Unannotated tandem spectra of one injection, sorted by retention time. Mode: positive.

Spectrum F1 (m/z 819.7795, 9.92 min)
548.4746,100%
547.4716,72%
576.5060,68%
520.4445,64%
522.4591,57%
519.4409,46%
575.5038,40%
521.4562,38%
574.4917,34%
604.5386,27%
802.7015,25%
550.4924,24%
602.5239,22%
573.4891,15%
546.4609,15%
549.4865,14%
603.5366,9%
311.2590,9%
601.5203,8%
545.4578,7%
339.2903,6%
494.4302,6%
312.2626,5%
237.2220,5%
817.1055,5%
784.6924,4%
578.5223,4%

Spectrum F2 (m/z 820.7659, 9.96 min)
549.4791,100%
548.4755,81%
577.5096,69%
521.4491,57%
551.4938,46%
547.4694,45%
575.4985,44%
576.5073,42%
523.4642,42%
550.4910,41%
520.4443,40%
522.4596,36%
803.7057,21%
605.5398,19%
574.4893,19%
519.4420,16%
546.4576,13%
604.5356,12%
603.5278,11%
579.5261,5%
602.5218,5%
573.4864,5%
497.4509,5%
312.2608,4%
311.2579,4%
578.5233,4%

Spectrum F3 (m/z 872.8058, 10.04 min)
855.7402,100%
575.5002,100%
573.4858,97%
601.5150,95%
549.4790,61%
548.4755,60%
603.5317,53%
574.4915,37%
577.5101,35%
600.5080,35%
576.5057,32%
547.4726,26%
572.4771,25%
602.5222,17%
599.5020,16%
837.7291,14%
629.5416,11%
311.2577,8%
339.2895,8%
571.4723,7%
312.2617,7%
550.4888,6%
628.5376,6%
869.9802,6%
627.5294,5%
289.2513,5%
551.4966,5%
340.2912,5%

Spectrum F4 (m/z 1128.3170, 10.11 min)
1128.3171,100%
355.0711,11%
429.0887,11%
281.0498,4%
221.0845,3%
503.1096,3%
1111.3011,2%
341.0197,2%
295.1057,2%
577.1245,1%
415.0411,1%
1124.6752,1%
207.0348,1%
369.1144,1%
1111.2527,1%
267.0002,1%
1124.7267,1%
147.0633,1%
851.7066,1%
1111.3496,1%

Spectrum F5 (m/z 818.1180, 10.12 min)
549.4879,100%
547.4701,34%
545.4568,28%
573.4803,25%
519.4386,22%
575.4993,17%
521.4653,11%
577.5261,8%
495.4409,6%
551.4965,6%
521.4387,6%
547.5019,5%
800.8110,4%

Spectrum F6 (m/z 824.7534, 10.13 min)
824.7499,100%
552.4971,19%
551.4929,18%
524.4629,14%
550.4836,13%
553.5002,11%
523.4627,11%
578.5097,9%
525.4688,8%
579.5175,7%
549.4813,6%
577.5120,6%
522.4608,5%
580.5317,3%
807.7278,3%
581.5307,2%
606.5444,2%
607.5457,2%
548.4766,2%
576.5083,2%
521.4551,2%
605.5461,2%
526.4846,2%
547.4702,1%
575.5025,1%
603.5369,1%

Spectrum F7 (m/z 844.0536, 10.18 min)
575.5029,100%
573.4930,34%
545.4557,23%
521.4583,21%
547.4760,15%
577.5105,11%
571.4777,8%
549.4874,7%
339.2901,6%
827.6958,6%
577.5430,4%
599.5010,4%
827.7323,4%

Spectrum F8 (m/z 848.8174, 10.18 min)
577.5086,100%
576.5057,94%
549.4787,84%
548.4751,78%
551.4941,58%
575.4998,58%
550.4904,58%
605.5414,42%
547.4724,32%
603.5279,32%
604.5380,32%
831.7363,28%
574.4915,24%
602.5229,19%
579.5256,13%
578.5223,11%
340.2929,7%
523.4642,7%
573.4874,7%
522.4607,7%
339.2893,6%
846.0518,6%
813.7247,5%
601.5186,5%
312.2618,4%
311.2575,4%

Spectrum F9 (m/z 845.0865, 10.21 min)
575.5012,100%
573.4847,40%
545.4555,25%
577.5198,22%
547.4679,18%
521.4584,16%
233.1880,8%
571.4709,8%
576.5103,7%
549.4883,6%
603.5425,5%

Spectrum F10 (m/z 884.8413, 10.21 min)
575.5016,100%
561.4866,89%
613.5174,51%
585.4862,47%
867.7430,46%
615.5333,35%
563.5040,33%
599.5015,25%
587.5013,20%
589.5169,15%
339.2895,13%
573.4865,13%
866.8316,13%
627.5312,11%
625.5185,10%
311.2578,10%
849.7311,10%
611.5013,10%
549.4868,8%
275.2351,7%
289.2518,7%
629.5490,7%
601.5166,6%
559.4697,6%
325.2724,6%
271.2407,5%
547.4680,5%
257.2260,5%
603.5339,5%
577.5149,5%
535.4711,4%

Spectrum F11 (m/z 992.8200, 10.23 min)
603.5325,100%
88.1128,78%
975.8008,23%
599.5057,11%
601.5145,11%
957.8790,9%
339.2910,6%
601.5392,6%
675.6245,5%
951.7211,4%

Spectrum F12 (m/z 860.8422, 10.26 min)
561.4871,100%
589.5183,89%
575.5029,88%
563.5036,48%
603.5350,46%
601.5200,29%
843.7447,26%
587.5042,16%
549.4890,13%
535.4729,12%
573.4892,10%
615.5358,9%
339.2903,8%
547.4721,8%
577.5183,6%
591.5318,5%
629.5522,5%
265.2531,4%
858.0206,4%
825.7347,4%

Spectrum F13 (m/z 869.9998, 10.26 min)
601.5181,100%
547.4753,78%
603.5300,59%
589.5184,53%
561.4853,51%
575.5070,49%
549.4900,29%
563.5029,26%
853.7431,23%
88.1131,22%
573.4783,22%
597.4778,20%
587.5028,18%
625.5140,18%
843.7565,18%
233.1902,16%
615.5544,16%
851.7283,13%
313.2711,12%
852.7667,12%
597.5046,12%
571.4595,12%
617.5629,11%
599.4858,11%
851.7477,10%
571.4872,9%
860.7922,9%
545.4667,7%
107.0512,7%
521.4595,7%
599.5125,6%
801.6813,6%
629.5529,6%
615.5887,6%
627.5177,5%
271.2433,5%

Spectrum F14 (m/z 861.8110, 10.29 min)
562.4926,100%
590.5233,77%
576.5082,72%
561.4892,59%
564.5084,49%
575.5046,39%
589.5200,38%
604.5395,37%
563.5045,28%
602.5234,21%
844.7496,21%
588.5081,21%
603.5352,15%
592.5384,14%
550.4932,13%
578.5225,11%
601.5201,10%
549.4899,9%
587.5041,9%
574.4918,9%
616.5363,8%
536.4788,7%
339.2889,6%
591.5359,6%
577.5208,5%
535.4720,5%
573.4871,4%
826.7355,4%
538.4933,4%

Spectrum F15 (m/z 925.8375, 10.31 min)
908.7794,100%
626.5238,70%
602.5239,50%
604.5386,47%
628.5381,45%
654.5543,41%
625.5184,37%
576.5076,35%
601.5185,30%
603.5348,27%
575.5042,22%
627.5363,22%
653.5507,17%
890.7613,14%
574.4904,14%
600.5038,12%
339.2875,12%
578.5215,9%
579.5259,9%
573.4882,9%
652.5392,7%
630.5551,6%
580.5288,6%
922.8398,6%
548.4819,6%
550.4895,5%
340.2923,5%
599.5031,5%
651.5347,5%
547.4752,4%

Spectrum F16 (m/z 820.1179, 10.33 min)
549.4911,100%
547.4745,83%
577.5003,74%
575.5134,62%
551.5043,61%
523.4661,59%
521.4645,41%
575.4906,39%
549.5167,30%
603.5516,24%
577.5339,23%
576.4865,23%
537.4896,22%
521.4520,22%
551.5328,8%
549.4565,8%

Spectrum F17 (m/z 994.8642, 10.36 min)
994.8743,100%
603.5284,15%
88.1125,11%
977.8295,5%
605.5522,3%
601.5188,2%
695.5468,1%
976.7981,1%
605.5256,1%
695.5894,1%

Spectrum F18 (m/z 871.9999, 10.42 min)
603.5308,100%
573.4883,59%
601.5176,31%
549.4813,24%
855.7461,18%
575.5100,18%
549.5016,15%
577.5143,10%
853.7607,9%
548.4739,9%
589.5197,7%
289.2417,7%
599.5143,7%
313.2751,7%
627.5288,7%
339.2885,7%
869.9767,6%
547.4550,6%
571.4701,6%
854.7302,5%
599.4876,5%

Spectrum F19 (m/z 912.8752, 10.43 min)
603.5350,100%
589.5193,97%
613.5192,82%
895.7758,44%
627.5353,30%
339.2896,20%
894.8656,14%
641.5504,14%
615.5344,12%
575.5025,12%
591.5339,11%
877.7664,9%
601.5175,8%
275.2373,8%
289.2534,7%
639.5367,7%
325.2731,6%
271.2422,6%
257.2264,5%
625.5185,5%
549.4896,5%
587.5033,5%
563.5029,5%
577.5178,4%
909.8784,4%
561.4871,4%

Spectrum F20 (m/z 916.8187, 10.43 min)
916.8192,100%
612.8862,48%
613.8904,24%
611.8803,15%
59.0628,5%
898.8834,2%
634.6410,2%
614.8983,2%
633.6348,2%

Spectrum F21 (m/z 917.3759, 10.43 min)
612.8851,100%
613.8921,61%
611.8797,10%
614.8958,6%

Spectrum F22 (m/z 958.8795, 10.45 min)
958.8752,100%
102.1278,13%
88.1124,11%

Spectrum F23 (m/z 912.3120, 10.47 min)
589.5169,100%
613.5185,68%
603.5347,66%
895.7678,46%
577.5161,40%
627.5381,24%
912.3145,23%
591.5315,21%
639.5391,13%
339.2918,12%
563.5005,12%
625.5197,8%
641.5465,8%
615.5404,7%
289.2508,6%
877.7678,6%
601.5267,6%
609.8629,5%
325.2777,5%
575.5020,5%
587.5007,5%
608.8611,4%
271.2422,4%
607.8495,4%
905.7627,4%
565.5159,4%

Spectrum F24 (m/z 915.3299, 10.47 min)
915.3362,100%
615.5331,64%
632.6290,48%
611.8745,35%
616.5412,29%
610.8757,27%
603.5375,23%
612.8839,19%
896.8831,15%
589.5198,15%
604.5388,14%
590.5242,14%
591.5278,12%
633.6412,12%
650.6423,12%
629.5502,11%
897.7935,9%
617.5497,9%
601.5174,7%
630.5515,7%
898.7794,7%
592.5330,6%
605.5476,5%
897.8865,5%
613.8994,5%
575.4990,4%
643.5729,4%
579.5359,4%
602.5294,4%
898.8166,4%
614.6171,4%
644.5641,3%
339.2884,3%
628.5297,3%
577.5114,3%
641.5446,3%

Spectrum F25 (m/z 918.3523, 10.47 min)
918.3532,100%
613.8922,74%
612.8835,8%
614.8932,7%

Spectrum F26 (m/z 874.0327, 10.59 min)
603.5344,100%
575.5007,91%
577.5172,38%
591.5273,28%
604.5263,28%
601.5217,26%
574.4915,21%
550.4977,17%
602.5231,13%
549.4957,11%
604.5532,11%
551.4901,10%
856.7560,9%
573.4822,9%
629.5491,7%
601.5579,7%
577.5400,7%
600.5209,6%
605.5472,5%
602.4944,5%
576.4900,5%
857.7246,5%

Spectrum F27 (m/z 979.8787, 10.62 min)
962.8250,100%
680.5692,84%
604.5369,58%
603.5338,38%
656.5696,38%
679.5662,35%
655.5650,19%
628.5382,17%
602.5211,16%
682.5833,13%
339.2884,12%
654.5527,9%
601.5173,9%
627.5348,9%
944.8176,8%
630.5510,8%
606.5496,8%
340.2917,6%
706.5842,6%
341.2842,5%
681.5812,5%
708.6010,5%
653.5528,5%
629.5479,4%
976.7129,4%
578.5237,4%
605.5474,4%

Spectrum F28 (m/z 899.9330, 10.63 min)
577.5244,100%
601.5110,43%
603.5317,33%
576.5083,29%
627.5256,26%
883.7759,19%
882.7781,18%
575.5105,17%
631.5815,15%
629.5499,14%
899.9228,13%
576.4850,12%
600.5038,12%
628.5370,11%
630.5407,11%
578.5203,10%
602.5076,10%
626.5247,10%
574.5095,9%
339.2830,9%
271.2509,8%
864.7476,8%
265.2661,8%
313.2768,8%
601.5410,7%
896.9593,7%
550.4921,7%
575.4861,6%
264.2588,6%
600.6035,6%
604.5389,6%
627.5560,6%
883.8079,5%
135.1116,5%
865.7668,5%
205.1999,4%

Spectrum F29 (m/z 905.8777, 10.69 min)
605.5405,100%
606.5447,90%
604.5362,62%
603.5314,19%
888.8010,12%
632.5610,8%
631.5557,7%
579.5253,6%
580.5267,6%
578.5183,6%
607.5534,4%

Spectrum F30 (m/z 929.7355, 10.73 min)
606.5514,100%
630.5513,90%
605.5485,74%
912.8080,70%
629.5493,61%
604.5369,56%
628.5372,46%
656.5678,43%
578.5211,42%
603.5333,38%
577.5182,30%
627.5339,25%
655.5644,20%
894.7978,18%
602.5222,17%
289.2523,16%
632.5686,14%
339.2894,13%
271.2416,11%
601.5171,10%
290.2558,9%
341.3046,9%
660.5992,8%
926.8661,8%
340.2928,8%
205.1939,7%
631.5678,6%
552.5062,6%
658.5847,6%
272.2450,6%
317.2835,6%
313.2736,5%
342.3078,5%
551.5012,5%

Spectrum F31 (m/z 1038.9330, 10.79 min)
1038.9381,100%
102.1284,12%
88.1134,7%
937.8002,6%
604.5419,5%
632.5610,4%
904.8506,4%
937.8493,4%
603.5471,4%
577.5201,3%
631.5634,3%
1035.5591,3%
904.8266,3%
1003.7323,2%
985.7927,2%
985.7307,1%
936.7722,1%
643.5537,1%
632.5866,1%
151.0396,1%
605.5526,1%

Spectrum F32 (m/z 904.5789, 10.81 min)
605.5476,100%
603.5323,69%
577.5165,47%
631.5634,42%
887.8054,22%
633.5821,9%
607.5348,8%
579.5319,7%
265.2516,7%
901.9442,6%
575.5025,4%

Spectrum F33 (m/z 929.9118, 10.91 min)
630.5536,100%
629.5491,57%
604.5378,54%
606.5538,49%
603.5344,48%
631.5664,36%
605.5508,34%
912.8074,32%
628.5369,15%
656.5682,11%
578.5232,11%
577.5215,8%
632.5718,6%
627.5339,6%
602.5222,6%
894.8011,6%
339.2891,5%
657.5823,5%
655.5678,5%
913.8218,4%

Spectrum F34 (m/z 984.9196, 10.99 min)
685.6117,100%
967.8625,56%
603.5351,45%
661.6052,40%
660.6014,38%
684.5998,23%
606.5549,17%
659.5974,16%
683.5927,16%
607.5574,14%
657.5757,14%
713.6437,13%
575.5016,11%
605.5458,11%
629.5407,9%
949.8461,9%
632.5671,9%
633.5727,9%
682.5842,8%
631.5620,8%
656.5688,8%
628.5380,8%
711.6196,6%
604.5397,4%
981.7456,4%

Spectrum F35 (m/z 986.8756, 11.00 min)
687.6205,100%
686.6160,81%
604.5363,48%
605.5397,37%
969.8744,29%
685.6105,23%
603.5327,16%
715.6490,12%
576.5063,10%
714.6472,7%
662.6105,7%
577.5109,7%
661.5995,6%
658.5819,5%
663.6149,5%
659.5890,5%

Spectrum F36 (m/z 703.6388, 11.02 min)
703.6403,100%
369.3526,18%
184.0740,10%
367.3277,4%
401.3320,3%
187.1464,3%
335.2934,3%
247.2373,3%
367.3460,2%
301.2904,2%
333.2829,2%
365.3372,2%
317.2827,2%
327.3028,2%
287.2720,2%
537.4641,2%
225.1596,1%
441.3798,1%
201.1608,1%
259.2395,1%
563.4838,1%
229.1918,1%
469.4056,1%
161.1323,1%
163.1521,1%
215.1800,1%
535.5106,1%
235.1695,1%
415.3564,1%
145.1002,1%

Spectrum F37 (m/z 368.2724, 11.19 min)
88.1132,100%
368.2686,60%
89.1154,48%
90.1174,9%
351.1764,5%

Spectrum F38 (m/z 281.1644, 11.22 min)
151.0288,100%
150.0261,82%
149.0231,69%
281.1667,23%
207.0921,18%
206.0898,8%

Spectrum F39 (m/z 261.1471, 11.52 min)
98.9750,100%
160.0407,64%
142.0303,27%
200.0618,19%
177.0660,12%
201.0812,6%
201.0072,6%

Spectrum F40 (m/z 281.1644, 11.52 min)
151.0279,100%
150.0262,77%
149.0227,52%
281.1654,23%
207.0909,16%
206.0887,7%
205.0866,4%

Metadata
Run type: pooled QC
Method: positive mode QTOF lipidomics
Project: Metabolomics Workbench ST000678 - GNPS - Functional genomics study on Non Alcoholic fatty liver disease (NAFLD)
